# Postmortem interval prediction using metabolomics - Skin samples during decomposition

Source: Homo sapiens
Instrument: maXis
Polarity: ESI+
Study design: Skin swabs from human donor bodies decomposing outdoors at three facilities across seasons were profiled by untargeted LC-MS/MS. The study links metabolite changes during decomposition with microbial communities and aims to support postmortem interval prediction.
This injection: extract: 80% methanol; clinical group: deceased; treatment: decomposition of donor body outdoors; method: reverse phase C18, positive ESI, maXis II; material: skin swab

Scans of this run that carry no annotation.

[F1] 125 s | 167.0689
Short [≤ 10 %]: 96.030 / 97.061 / 121.106 / 125.063 | Medium [10–50 %]: 93.067 / 111.084 / 139.077 / 141.050 / 149.119 | Tall [> 50 %]: 167.067

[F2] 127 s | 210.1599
Short [≤ 10 %]: 96.060 / 117.067 / 145.101 / 192.151 | Medium [10–50 %]: 95.063 / 105.034 / 112.087 / 149.061 / 193.119 | Tall [> 50 %]: 210.159

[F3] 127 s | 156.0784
Medium [10–50 %]: 93.062 / 95.052 / 109.106 / 112.111 / 114.097 / 128.122 / 138.105 / 152.969 / 156.075 | Tall [> 50 %]: 110.072

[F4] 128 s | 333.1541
Short [≤ 10 %]: 150.062 / 151.062 / 316.153 / 331.188 / 331.222 | Medium [10–50 %]: 105.037 / 167.065 / 178.061 / 316.177 | Tall [> 50 %]: 149.059

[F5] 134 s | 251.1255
Tall [> 50 %]: 147.094 / 152.969 / 170.063 / 173.116 / 179.056 / 191.068 / 194.032 / 201.000 / 232.157 / 235.062

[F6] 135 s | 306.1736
Short [≤ 10 %]: 173.070 | Medium [10–50 %]: 105.037 / 116.069 / 196.133 / 214.146 / 224.160 / 242.174 / 246.176 / 304.201 | Tall [> 50 %]: 306.174

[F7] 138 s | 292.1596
Medium [10–50 %]: 89.041 / 102.057 / 105.038 / 114.047 / 175.091 / 179.047 / 200.128 / 228.155 / 290.206 | Tall [> 50 %]: 292.157

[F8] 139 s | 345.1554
Short [≤ 10 %]: 105.033 / 185.077 / 190.084 / 224.067 / 327.201 / 328.208 | Medium [10–50 %]: 110.070 / 156.077 / 163.076 | Tall [> 50 %]: 345.155

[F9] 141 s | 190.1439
Medium [10–50 %]: 82.065 / 102.049 / 110.100 / 128.080 / 130.113 / 146.125 / 154.121 / 171.099 / 172.137 | Tall [> 50 %]: 190.140

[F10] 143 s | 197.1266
Medium [10–50 %]: 95.063 / 105.023 / 105.073 / 107.086 / 163.071 / 169.056 / 171.089 / 179.109 / 181.084 | Tall [> 50 %]: 197.126

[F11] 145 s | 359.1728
Short [≤ 10 %]: 164.082 | Medium [10–50 %]: 100.077 / 124.089 / 163.072 / 170.091 / 196.072 / 238.084 / 300.131 / 357.200 | Tall [> 50 %]: 359.174

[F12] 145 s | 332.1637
Medium [10–50 %]: 105.034 / 146.048 / 224.087 / 286.166 / 313.174 / 313.215 / 314.175 / 315.129 / 330.245 | Tall [> 50 %]: 149.059
